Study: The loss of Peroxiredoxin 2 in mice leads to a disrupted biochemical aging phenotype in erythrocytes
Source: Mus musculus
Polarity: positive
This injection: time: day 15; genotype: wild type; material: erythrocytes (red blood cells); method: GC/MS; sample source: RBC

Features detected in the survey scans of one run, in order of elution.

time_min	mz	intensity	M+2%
4.35	151.3	6.5e4	-
4.36	151.0	1.3e5	-
4.36	203.1	2.4e5	-
4.36	129.4	1.6e5	-
4.36	112.9	7.7e4	-
4.36	102.1	3.2e5	-
4.36	103.0	2.7e5	-
4.36	89.0	2.6e5	-
4.36	60.1	2.4e5	-
4.36	51.3	2.4e5	-
4.36	56.1	2.0e5	-
4.36	104.7	1.5e5	-
4.36	218.2	1.3e5	-
4.36	86.2	1.3e5	-
4.36	187.3	1.3e5	-
4.36	143.3	1.2e5	-
4.36	53.0	1.1e5	-
4.36	283.1	6.5e4	-
4.37	57.1	3.1e5	-
4.37	70.1	2.7e5	-
4.37	129.0	2.3e5	-
4.37	142.5	1.2e5	-
4.37	105.1	1.2e5	-
4.37	64.9	1.1e5	-
4.37	186.4	1.1e5	-
4.37	85.2	7.0e4	-
4.38	206.4	1.7e5	-
4.40	77.9	7.0e4	-
4.40	190.1	1.2e5	-
4.40	75.9	8.5e4	-
4.42	204.9	7.1e4	-
4.43	133.1	1.2e5	-
4.43	220.0	8.2e4	-
4.43	78.3	7.4e4	-
4.43	265.2	7.1e4	-
4.43	103.0	1.5e5	-
4.43	205.6	8.1e4	-
4.43	282.0	6.4e4	-
4.44	145.9	8.3e4	-
4.45	170.1	9.6e4	-
4.46	119.8	1.1e5	-
4.46	197.1	9.7e4	-
4.46	54.2	8.8e4	-
4.46	117.0	8.7e4	-
4.46	319.3	6.8e4	-
4.46	96.0	6.7e4	-
4.47	76.1	3.1e5	-
4.47	69.0	3.0e5	-
4.47	71.2	2.8e5	-
4.47	145.4	2.6e5	-
4.47	57.1	2.6e5	-
4.47	177.1	2.4e5	-
4.47	243.0	2.3e5	-
4.47	70.1	2.3e5	-
4.47	189.2	2.1e5	-
4.47	55.2	2.1e5	-
4.47	190.0	2.1e5	-
4.47	144.2	2.0e5	-
4.47	218.1	1.8e5	-
4.47	287.3	1.8e5	-
4.47	84.1	1.8e5	-
4.47	180.1	1.7e5	-
4.47	87.0	1.6e5	-
4.47	86.1	1.6e5	-
4.47	133.1	1.5e5	-
4.47	187.2	1.1e5	-
4.47	286.2	1.1e5	-
4.47	65.8	1.1e5	-
4.47	88.2	1.1e5	-
4.47	176.1	1.1e5	-
4.47	81.2	9.9e4	-
4.47	271.1	8.3e4	-
4.47	143.8	8.1e4	-
4.47	59.9	8.1e4	-
4.47	130.1	8.0e4	-
4.47	198.3	7.6e4	-
4.47	52.5	7.4e4	-
4.47	92.9	7.1e4	-
4.47	63.1	6.9e4	-
4.47	152.0	6.9e4	-
4.47	132.1	6.4e4	-
4.47	191.2	3.1e5	-
4.47	131.1	2.7e5	-
4.47	107.1	1.7e5	-
4.47	208.1	1.4e5	-
4.47	133.2	1.3e5	-
4.47	151.1	1.2e5	-
4.47	101.0	1.1e5	-
4.47	143.2	9.9e4	-
4.47	119.0	8.4e4	-
4.47	116.0	7.8e4	-
4.47	115.1	7.4e4	-
4.48	318.0	2.5e5	25
4.48	120.1	1.2e5	-
4.48	221.0	8.1e4	-
4.48	209.2	1.6e5	-
4.49	206.2	1.1e5	-
4.49	282.2	6.4e4	-
4.55	117.0	6.5e4	-
4.55	187.6	9.7e4	-
4.55	96.1	6.8e4	-
4.56	206.6	1.2e5	-
4.56	116.1	7.2e4	-
4.58	129.1	9.7e4	-
4.58	78.1	7.6e4	-
4.59	100.1	7.0e4	-
4.59	206.1	8.9e4	-
4.59	99.8	8.6e4	-
4.60	119.8	1.1e5	-
4.60	193.1	1.1e5	-
4.60	130.2	6.4e4	-
4.61	192.5	9.4e4	-
4.61	57.1	7.1e4	-
4.61	53.0	6.4e4	-
4.61	146.3	2.7e5	-
4.61	217.1	1.4e5	-
4.62	66.3	1.1e5	-
4.62	96.1	1.0e5	-
4.63	205.9	7.4e4	-
4.63	57.1	7.7e4	-
4.63	191.1	1.6e5	-
4.64	130.2	7.6e4	-
4.65	190.2	1.0e5	-
4.65	167.2	8.4e4	-
4.65	132.8	6.5e4	-
4.65	70.1	1.2e5	-
4.65	280.2	7.4e4	-
4.65	132.4	7.2e4	-
4.65	149.0	6.5e4	-
4.66	162.9	2.4e5	-
4.66	278.2	1.9e5	-
4.66	133.2	1.2e5	-
4.66	267.1	7.0e4	-
4.67	206.6	2.2e5	-
4.69	116.6	6.8e4	-
4.70	59.1	2.9e5	-
4.70	142.2	2.8e5	-
4.70	101.0	2.0e5	-
4.70	87.0	1.4e5	-
4.70	61.1	9.1e4	-
4.70	103.1	8.6e4	-
4.70	189.1	1.3e5	-
4.70	133.2	1.1e5	-
4.70	141.2	1.0e5	-
4.71	146.1	1.3e5	-
4.72	147.8	1.3e5	-
4.73	190.6	1.1e5	-
4.74	185.1	2.6e5	-
4.74	112.2	2.4e5	-
4.74	209.1	1.2e5	-
4.74	92.0	1.1e5	-
4.74	267.1	1.0e5	-
4.74	252.1	6.9e4	-
4.74	62.1	3.1e5	-
4.74	118.1	3.1e5	-
4.74	148.2	3.0e5	-
4.74	96.0	2.9e5	-
4.74	67.2	2.8e5	-
4.74	133.9	2.8e5	-
4.74	111.1	2.6e5	-
4.74	98.1	2.3e5	-
4.74	168.4	2.2e5	-
4.74	101.0	2.0e5	-
4.74	193.2	2.0e5	-
4.74	52.1	2.0e5	-
4.74	125.0	2.0e5	-
4.74	210.2	1.9e5	-
4.74	108.0	1.9e5	-
4.74	89.1	1.9e5	-
4.74	103.0	1.8e5	-
4.74	194.1	1.7e5	-
4.74	106.0	1.7e5	-
4.74	102.2	1.7e5	-
4.74	109.0	1.6e5	-
4.74	105.1	1.6e5	-
4.74	142.0	1.6e5	-
4.74	253.2	1.5e5	-
4.74	165.0	1.5e5	-
4.74	93.1	1.5e5	-
4.74	222.1	1.2e5	-
4.74	268.1	1.2e5	-
4.74	110.0	1.2e5	-
4.74	124.0	1.2e5	-
4.74	136.1	1.1e5	-
4.74	160.2	1.1e5	-
4.74	183.2	1.0e5	-
4.74	150.0	9.9e4	-
4.74	174.2	9.2e4	-
4.74	182.1	8.1e4	-
4.74	137.1	7.8e4	-
4.74	250.8	7.5e4	-
4.74	95.1	7.5e4	-
4.74	186.2	7.4e4	-
4.74	123.0	6.7e4	-
4.75	254.3	3.2e5	-
4.75	66.1	3.0e5	-
4.75	91.0	2.6e5	-
4.75	180.2	2.2e5	-
4.75	208.1	1.7e5	-
4.75	65.1	1.6e5	-
4.75	184.2	1.3e5	-
4.75	111.9	9.4e4	-
4.75	181.2	8.6e4	-
4.75	165.5	8.6e4	-
4.75	179.2	8.4e4	-
4.75	265.1	7.8e4	-
4.75	94.0	1.0e5	-
4.76	133.1	1.6e5	-
4.76	218.1	1.0e5	-
4.76	114.8	3.0e5	-
4.76	191.2	1.6e5	-
4.77	163.1	1.9e5	-
4.78	96.1	2.1e5	-
4.78	68.0	1.9e5	-
4.78	119.9	8.9e4	-
4.81	205.2	6.5e4	-
4.82	146.3	1.2e5	-
4.82	206.2	9.3e4	-
4.83	133.0	1.0e5	-
4.83	208.1	2.1e5	-
4.84	86.1	3.0e5	-
4.85	267.1	7.6e4	-
4.86	53.3	9.2e4	-
4.86	61.1	3.1e5	-
4.86	66.5	2.7e5	-
4.86	56.1	2.7e5	-
4.86	58.2	1.5e5	-
4.86	193.1	1.1e5	-
4.86	60.0	9.4e4	-
4.86	78.2	8.4e4	-
4.86	88.4	7.7e4	-
4.86	70.1	3.2e5	-
4.86	57.1	2.6e5	-
4.86	107.1	2.0e5	8
4.86	187.9	1.7e5	-
4.86	66.2	1.6e5	-
4.86	53.0	1.6e5	-
4.86	79.1	1.4e5	-
4.86	97.2	9.1e4	-
4.86	90.2	8.2e4	-
4.86	131.2	8.0e4	-
4.86	265.0	7.6e4	-
4.86	51.1	6.7e4	-
4.86	116.5	6.5e4	-
4.88	266.7	6.7e4	-
4.88	208.5	1.2e5	-
4.88	146.2	1.2e5	-
4.88	280.7	8.8e4	-
4.89	116.1	1.3e5	-
4.89	141.3	1.3e5	-
4.89	56.1	2.7e5	-
4.89	203.2	2.6e5	-
4.89	142.0	1.6e5	-
4.89	87.1	1.2e5	-
4.89	71.1	1.2e5	-
4.89	87.9	7.8e4	-
4.89	204.2	7.6e4	-
4.90	167.2	1.5e5	-
4.90	209.2	1.2e5	-
4.90	103.1	8.8e4	-
4.90	69.0	2.4e5	-
4.90	194.1	1.4e5	-
4.90	193.2	9.0e4	-
4.90	166.8	7.4e4	-
4.90	282.0	7.0e4	-
4.90	191.2	1.0e5	-
4.91	194.4	7.1e4	-
4.92	281.2	1.4e5	-
4.92	148.1	3.2e5	-
4.92	101.1	1.9e5	-
4.92	204.2	1.5e5	-
4.92	145.9	1.5e5	-
4.92	176.1	1.4e5	-
4.92	131.1	1.0e5	-
4.92	190.5	9.0e4	-
4.92	224.8	6.8e4	-
4.92	266.8	6.7e4	-
4.92	205.1	6.3e4	-
4.93	146.5	2.1e5	-
4.93	206.6	1.7e5	-
4.93	66.1	1.4e5	-
4.93	133.1	1.2e5	-
4.93	71.2	8.3e4	-
4.93	177.3	6.7e4	-
4.93	225.2	6.6e4	-
4.94	100.1	1.8e5	-
4.94	116.1	7.9e4	-
4.94	115.1	6.7e4	-
4.94	59.1	1.2e5	-
4.94	89.1	7.1e4	-
4.95	103.4	7.6e4	-
4.95	169.9	7.2e4	-
4.98	65.9	7.3e4	-
5.00	124.2	9.9e4	-
5.00	96.0	9.5e4	-
5.00	82.2	7.2e4	-
5.01	280.8	8.2e4	-
5.02	144.2	1.5e5	-
5.02	131.2	1.2e5	-
5.02	71.1	8.4e4	-
5.02	56.1	8.3e4	-
5.02	114.1	7.1e4	-
5.02	129.8	3.2e5	-
5.02	59.1	1.4e5	-
5.02	65.9	7.0e4	-
5.03	352.9	9.6e4	-
5.04	251.1	1.9e5	-
5.04	266.5	1.5e5	-
5.04	193.2	1.3e5	-
5.04	205.0	1.3e5	-
5.04	265.3	1.1e5	-
5.04	190.7	1.1e5	-
5.04	266.0	7.7e4	-
5.04	205.9	7.6e4	-
5.04	179.0	7.1e4	-
5.04	252.1	6.4e4	-
5.04	339.4	6.3e4	-
5.04	119.0	6.3e4	-
5.04	206.4	1.1e5	-
5.04	145.3	8.8e4	-
5.04	249.1	8.3e4	-
5.05	89.1	9.8e4	-
5.05	133.1	8.5e4	-
5.05	190.2	6.6e4	-
5.06	119.7	7.6e4	-
5.07	70.0	7.1e4	-
5.08	170.2	7.2e4	-
5.08	97.3	7.2e4	-
5.08	72.3	3.3e5	-
5.08	186.2	2.4e5	-
5.08	100.0	2.2e5	-
5.08	59.1	1.4e5	-
5.08	117.1	8.9e4	-
5.09	100.3	1.7e5	-
5.09	133.1	9.2e4	-
5.09	115.1	8.0e4	-
5.09	187.4	7.6e4	-
5.09	102.1	7.3e4	-
5.10	58.1	1.5e5	-
5.10	84.9	1.0e5	-
5.10	131.2	8.9e4	-
5.11	76.3	1.1e5	-
5.11	130.0	9.1e4	-
5.11	206.3	7.4e4	-
5.11	69.0	1.8e5	-
5.11	216.2	8.9e4	18
5.11	187.5	7.4e4	-
5.12	120.3	7.4e4	-
5.12	283.2	6.4e4	-
5.13	267.0	2.1e5	-
5.13	192.1	1.8e5	-
5.13	355.1	1.4e5	-
5.13	204.4	9.9e4	-
5.13	268.0	6.9e4	-
5.13	204.1	9.8e4	-
5.14	190.3	1.1e5	-
5.14	71.2	6.6e4	-
5.15	146.4	1.2e5	-
5.15	119.6	6.7e4	-
5.17	133.1	8.7e4	-
5.17	209.2	1.7e5	-
5.17	72.0	1.5e5	-
5.18	195.2	1.2e5	-
5.18	149.1	1.0e5	-
5.18	56.2	8.0e4	-
5.18	58.3	7.0e4	-
5.21	115.1	6.5e4	-
5.22	100.3	8.6e4	-
5.22	71.2	8.0e4	-
5.22	241.4	7.1e4	-
5.22	192.2	3.2e5	-
5.22	242.1	2.0e5	-
5.22	243.2	9.7e4	-
5.22	187.8	6.3e4	-
5.23	100.0	1.9e5	-
5.23	170.1	7.1e4	-
5.23	206.5	1.3e5	-
5.24	86.1	7.6e4	-
5.25	117.1	8.1e4	-
5.25	267.1	6.7e4	-
5.26	52.1	6.7e4	-
5.28	131.0	7.7e4	-
5.28	179.1	7.6e4	-
5.28	188.2	1.2e5	-
5.28	151.0	9.4e4	29
5.28	145.6	7.1e4	-
5.28	280.7	6.6e4	-
5.29	146.4	1.9e5	-
5.30	196.3	1.7e5	-
5.30	100.0	8.0e4	-
5.30	82.3	7.2e4	-
5.31	196.1	1.7e5	-
5.31	70.1	1.7e5	-
5.31	83.5	1.3e5	-
5.31	181.2	9.8e4	-
5.31	193.1	7.9e4	-
5.31	281.1	3.2e5	-
5.31	282.2	1.1e5	-
5.31	283.1	8.1e4	-
5.32	133.1	1.5e5	-
